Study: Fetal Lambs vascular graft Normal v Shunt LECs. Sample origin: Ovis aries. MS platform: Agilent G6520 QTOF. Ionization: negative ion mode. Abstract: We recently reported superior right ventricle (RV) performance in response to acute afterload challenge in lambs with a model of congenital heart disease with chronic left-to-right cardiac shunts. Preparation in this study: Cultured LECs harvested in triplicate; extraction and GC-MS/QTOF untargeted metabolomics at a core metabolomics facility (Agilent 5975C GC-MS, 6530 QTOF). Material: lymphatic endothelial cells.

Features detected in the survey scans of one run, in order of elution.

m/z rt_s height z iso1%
216.924 1746 1.4e3 - -
278.944 1746 1.2e3 - -
288.909 1746 8.6e2 - -
196.878 1747 1.1e3 - -
243.970 1747 1.1e3 - -
285.099 1748 1.3e3 - -
323.005 1748 8.5e2 - -
277.205 1748 8.2e2 - -
208.070 1749 1.4e3 - -
438.858 1749 1.3e3 - -
280.234 1749 1.2e3 - -
218.924 1749 1.0e3 - -
468.886 1749 8.3e2 - -
305.217 1750 1.3e3 - -
486.939 1750 1.0e3 - -
256.899 1750 8.1e2 - -
247.055 1752 1.0e3 - -
194.936 1753 1.7e3 - -
297.238 1753 8.0e2 - -
286.912 1754 1.6e3 - -
339.200 1754 1.2e3 - -
223.023 1754 1.2e3 - -
305.221 1754 1.1e3 - -
404.986 1754 8.5e2 - -
122.967 1754 8.1e2 - -
196.881 1755 1.2e3 - -
253.026 1755 1.1e3 - -
269.246 1755 9.3e2 - -
544.963 1755 9.1e2 - -
440.862 1755 8.7e2 - -
424.833 1755 8.6e2 - -
482.944 1755 8.1e2 - -
174.956 1756 1.1e3 - -
434.882 1756 8.7e2 - -
984.991 1756 8.1e2 - -
473.855 1757 9.7e2 - -
176.925 1757 8.9e2 - -
297.245 1757 8.7e2 - -
280.236 1758 1.2e3 - -
252.904 1758 9.8e2 - -
233.925 1758 8.6e2 - -
337.901 1758 8.3e2 - -
280.981 1759 1.2e3 - -
444.948 1759 8.3e2 - -
344.971 1759 8.2e2 - -
312.172 1759 8.1e2 - -
284.265 1760 1.3e3 - -
460.903 1760 9.1e2 - -
395.868 1761 1.3e3 - -
978.986 1761 1.0e3 - -
335.898 1761 9.7e2 - -
182.964 1761 9.3e2 - -
380.974 1762 1.1e3 - -
406.862 1762 8.7e2 - -
235.180 1763 1.5e3 - -
285.101 1763 1.0e3 - -
445.186 1764 1.1e3 - -
883.005 1764 8.8e2 - -
137.038 1764 8.0e2 - -
361.010 1765 1.1e3 - -
319.229 1766 1.2e3 - -
482.941 1766 9.1e2 - -
267.145 1766 8.6e2 - -
172.829 1766 8.3e2 - -
285.096 1767 1.3e3 - -
222.027 1767 1.0e3 - -
194.933 1768 1.5e3 - -
414.859 1768 1.5e3 1 38
156.950 1768 1.0e3 - -
420.884 1768 8.8e2 - -
177.041 1769 1.3e3 - -
252.902 1769 1.0e3 - -
438.861 1770 1.2e3 - -
170.832 1770 9.6e2 - -
436.859 1771 1.2e3 - -
330.982 1771 1.0e3 - -
323.013 1771 9.2e2 - -
352.857 1772 1.3e3 - -
277.206 1772 9.7e2 - -
181.007 1772 9.4e2 - -
196.885 1773 1.1e3 - -
335.901 1773 9.4e2 - -
230.986 1773 8.7e2 - -
130.992 1773 8.7e2 - -
121.033 1774 1.3e3 - -
395.870 1776 9.6e2 - -
256.900 1777 9.0e2 - -
310.901 1778 1.3e3 - -
445.189 1778 1.2e3 - -
380.976 1778 1.2e3 - -
985.001 1778 1.0e3 - -
241.218 1778 1.0e3 - -
456.832 1779 1.5e3 1 39
201.116 1779 9.9e2 - -
1016.987 1779 9.1e2 - -
186.972 1779 8.8e2 - -
174.958 1780 1.2e3 - -
482.943 1780 8.8e2 - -
402.980 1781 8.8e2 - -
486.945 1781 8.1e2 - -
439.116 1782 1.1e3 - -
137.032 1782 8.8e2 - -
185.150 1782 8.3e2 - -
272.883 1783 1.1e3 - -
440.855 1783 1.1e3 - -
396.218 1783 9.7e2 - -
165.011 1783 9.6e2 - -
398.861 1784 1.3e3 - -
203.014 1784 1.0e3 - -
285.095 1784 9.5e2 - -
253.029 1784 8.6e2 - -
241.975 1784 8.1e2 - -
312.171 1785 9.1e2 - -
267.145 1786 8.4e2 - -
280.984 1787 1.3e3 - -
352.853 1788 1.6e3 - -
304.987 1788 1.4e3 - -
243.968 1788 1.2e3 - -
482.939 1789 9.5e2 - -
138.020 1789 8.2e2 - -
444.951 1790 1.1e3 - -
337.898 1790 8.8e2 - -
220.925 1791 9.4e2 - -
473.257 1791 8.4e2 - -
305.217 1792 1.6e3 - -
486.937 1792 1.1e3 - -
277.211 1792 9.5e2 - -
198.957 1792 9.4e2 - -
354.848 1792 8.6e2 - -
256.896 1792 8.5e2 - -
388.816 1792 8.2e2 - -
121.034 1793 1.4e3 - -
468.891 1793 8.3e2 - -
908.053 1794 1.3e3 - -
137.033 1794 9.4e2 - -
196.879 1795 1.2e3 - -
445.187 1796 1.0e3 - -
280.237 1796 9.6e2 - -
485.134 1796 9.0e2 - -
430.965 1796 8.1e2 - -
395.867 1797 1.2e3 - -
254.902 1797 1.1e3 - -
156.946 1797 9.2e2 - -
249.976 1797 9.0e2 - -
293.183 1798 1.4e3 - -
344.967 1798 8.2e2 - -
397.863 1799 1.4e3 - -
482.948 1799 8.3e2 - -
291.199 1800 1.4e3 - -
252.903 1800 1.2e3 - -
280.988 1800 1.1e3 - -
339.200 1800 1.0e3 - -
380.967 1800 9.4e2 - -
210.928 1800 9.1e2 - -
258.919 1801 1.6e3 - -
266.153 1801 1.6e3 - -
706.994 1801 1.4e3 - -
254.898 1801 1.3e3 - -
908.047 1801 1.1e3 - -
436.863 1802 1.3e3 - -
280.235 1802 1.0e3 - -
494.951 1802 9.8e2 - -
194.933 1803 1.2e3 - -
414.853 1803 1.2e3 - -
439.115 1803 1.2e3 - -
295.230 1803 9.1e2 - -
218.924 1804 1.1e3 - -
350.846 1804 1.0e3 - -
247.056 1805 1.2e3 - -
297.153 1805 1.1e3 - -
984.989 1805 1.0e3 - -
323.012 1805 9.9e2 - -
402.977 1805 9.8e2 - -
209.006 1805 8.9e2 - -
222.027 1805 8.9e2 - -
293.186 1806 1.3e3 - -
216.927 1806 1.3e3 - -
241.216 1806 1.2e3 - -
486.938 1806 9.2e2 - -
216.924 1807 1.5e3 - -
266.150 1807 1.3e3 - -
177.040 1807 1.3e3 - -
342.963 1807 1.0e3 - -
440.859 1807 9.6e2 - -
438.857 1808 1.4e3 - -
363.008 1808 8.1e2 - -
196.884 1809 1.2e3 - -
398.857 1809 9.2e2 - -
122.968 1809 8.8e2 - -
867.010 1809 8.3e2 - -
235.181 1810 1.5e3 - -
285.101 1810 1.3e3 - -
280.976 1810 1.2e3 - -
380.979 1810 1.0e3 - -
174.959 1810 1.0e3 - -
430.970 1810 9.6e2 - -
233.924 1810 8.8e2 - -
241.972 1811 1.0e3 - -
121.037 1812 1.2e3 - -
444.957 1812 1.0e3 - -
443.256 1812 8.1e2 - -
304.990 1813 1.4e3 - -
473.853 1813 9.1e2 - -
350.851 1813 8.1e2 - -
410.861 1814 1.4e3 - -
177.044 1815 1.1e3 - -
220.923 1815 9.8e2 - -
209.002 1815 8.1e2 - -
161.003 1816 1.1e3 - -
129.092 1816 1.1e3 - -
354.855 1816 9.1e2 - -
406.865 1816 8.9e2 - -
256.899 1817 1.1e3 - -
544.965 1817 1.1e3 - -
301.217 1817 8.5e2 - -
468.894 1818 9.2e2 - -
323.007 1819 1.2e3 - -
994.032 1819 1.1e3 - -
380.973 1819 9.6e2 - -
277.199 1819 8.1e2 - -
350.846 1820 8.8e2 - -
706.992 1821 1.6e3 - -
286.912 1821 1.6e3 - -
280.236 1821 1.2e3 - -
170.833 1821 1.1e3 - -
337.899 1822 8.3e2 - -
269.248 1823 9.1e2 - -
494.943 1823 8.8e2 - -
486.941 1823 8.3e2 - -
293.180 1824 1.6e3 - -
484.937 1824 9.6e2 - -
363.010 1825 8.4e2 - -
412.835 1826 1.7e3 - -
534.810 1826 1.4e3 - -
252.903 1826 1.1e3 - -
402.980 1826 1.1e3 - -
1016.985 1826 8.8e2 - -
192.883 1827 1.5e3 - -
293.185 1827 1.5e3 - -
266.154 1827 9.8e2 - -
223.020 1827 8.4e2 - -
470.888 1827 8.0e2 - -
339.202 1829 1.1e3 - -
285.040 1829 8.7e2 - -
250.147 1829 8.2e2 - -
445.186 1830 1.3e3 - -
291.201 1830 1.2e3 - -
196.883 1830 1.2e3 - -
434.880 1830 9.4e2 - -
370.874 1830 8.4e2 - -
406.868 1830 8.4e2 - -
165.007 1831 8.5e2 - -
258.923 1832 1.6e3 - -
304.987 1832 1.6e3 - -
135.971 1832 1.2e3 - -
174.956 1832 1.2e3 - -
249.148 1832 8.2e2 - -
486.944 1833 8.3e2 - -
908.053 1834 1.3e3 - -
241.215 1834 1.2e3 - -
177.037 1834 1.1e3 - -
396.217 1834 9.4e2 - -
323.011 1834 8.7e2 - -
155.946 1835 9.3e2 - -
269.244 1836 9.6e2 - -
984.996 1836 9.0e2 - -
344.962 1836 8.5e2 - -
358.875 1836 8.1e2 - -
243.969 1837 1.2e3 - -
249.975 1837 8.7e2 - -
348.846 1837 8.0e2 - -
438.855 1838 1.3e3 - -
291.197 1838 1.3e3 - -
380.979 1838 1.0e3 - -
277.207 1838 9.4e2 - -
494.951 1838 8.3e2 - -
135.971 1839 1.2e3 - -
361.006 1839 1.1e3 - -
312.171 1839 1.0e3 - -
165.005 1840 1.0e3 - -
276.947 1841 1.5e3 - -
534.813 1841 1.3e3 - -
319.230 1841 1.2e3 - -
210.930 1841 9.9e2 - -
295.227 1841 9.2e2 - -
310.902 1841 9.0e2 - -
350.850 1841 8.4e2 - -
330.979 1842 1.0e3 - -
230.984 1842 1.0e3 - -
181.004 1842 8.8e2 - -
254.901 1843 1.4e3 - -
233.047 1844 1.5e3 - -
284.268 1844 1.4e3 - -
434.890 1844 1.2e3 - -
414.851 1844 1.0e3 - -
380.973 1844 9.0e2 - -
256.898 1845 1.1e3 - -
272.884 1845 8.4e2 - -
534.809 1846 1.0e3 - -
404.984 1847 9.7e2 - -
432.900 1848 8.1e2 - -
436.863 1849 1.2e3 - -
297.154 1849 1.0e3 - -
310.901 1849 9.3e2 - -
985.002 1849 9.1e2 - -
218.924 1850 1.2e3 - -
1008.026 1850 1.0e3 - -
476.838 1850 1.0e3 - -
475.847 1850 9.0e2 - -
1016.990 1850 8.2e2 - -
388.817 1850 8.1e2 - -
958.971 1851 1.2e3 - -
208.935 1853 1.5e3 - -
254.902 1853 1.5e3 - -
438.858 1853 1.4e3 - -
342.960 1853 1.1e3 - -
155.949 1853 9.0e2 - -
482.939 1853 8.9e2 - -
243.966 1855 1.2e3 - -
424.842 1856 9.4e2 - -
303.989 1856 8.0e2 - -
216.922 1858 1.3e3 - -
484.942 1858 9.8e2 - -
486.938 1858 9.1e2 - -
994.023 1858 9.0e2 - -
432.905 1858 8.1e2 - -
137.036 1859 8.6e2 - -
174.955 1860 1.1e3 - -
414.858 1860 1.1e3 - -
158.918 1860 8.4e2 - -
285.101 1861 1.4e3 - -
434.883 1861 8.4e2 - -
436.864 1862 1.3e3 - -
440.856 1862 1.0e3 - -
241.972 1862 9.2e2 - -
984.988 1863 1.0e3 - -
170.832 1865 1.0e3 - -
398.856 1865 9.1e2 - -
269.246 1866 1.0e3 - -
253.026 1867 1.2e3 - -
280.236 1867 9.9e2 - -
305.216 1868 1.6e3 - -
277.203 1868 9.7e2 - -
486.943 1868 9.2e2 - -
323.007 1869 1.1e3 - -
358.873 1869 9.3e2 - -
544.960 1869 9.1e2 - -
475.847 1869 9.1e2 - -
444.951 1869 8.9e2 - -
250.021 1869 8.7e2 - -
161.002 1869 8.3e2 - -
365.018 1869 8.0e2 - -
291.199 1870 1.7e3 - -
177.040 1870 1.2e3 - -
406.864 1872 1.1e3 - -
494.948 1872 8.7e2 - -
136.871 1872 8.4e2 - -
254.900 1873 1.4e3 - -
286.911 1873 1.3e3 - -
247.054 1873 1.1e3 - -
196.881 1873 1.1e3 - -
350.846 1873 8.1e2 - -
121.034 1874 1.4e3 - -
882.996 1874 1.1e3 - -
266.150 1874 9.4e2 - -
165.008 1874 9.1e2 - -
441.240 1874 8.0e2 - -
278.944 1875 1.4e3 - -
484.939 1875 1.0e3 - -
398.861 1875 9.4e2 - -
170.834 1875 8.6e2 - -
297.151 1876 9.9e2 - -
443.259 1876 8.2e2 - -
438.857 1877 1.5e3 - -
285.097 1877 1.4e3 - -
280.235 1877 1.0e3 - -
855.980 1878 9.5e2 - -
182.964 1880 1.1e3 - -
129.091 1881 1.1e3 - -
418.890 1881 8.7e2 - -
339.199 1882 1.3e3 - -
252.904 1882 1.1e3 - -
158.916 1882 1.0e3 - -
422.843 1882 8.2e2 - -
706.994 1883 1.6e3 - -
249.151 1883 1.0e3 - -
432.903 1883 9.2e2 - -
396.218 1883 8.8e2 - -
280.238 1884 1.1e3 - -
182.967 1884 9.2e2 - -
323.003 1884 9.1e2 - -
269.246 1885 1.1e3 - -
171.101 1885 1.0e3 - -
460.906 1885 8.1e2 - -
194.935 1886 1.3e3 - -
247.058 1886 1.2e3 - -
414.846 1886 1.1e3 - -
177.041 1886 1.1e3 - -
476.841 1886 8.2e2 - -
293.182 1887 1.4e3 - -
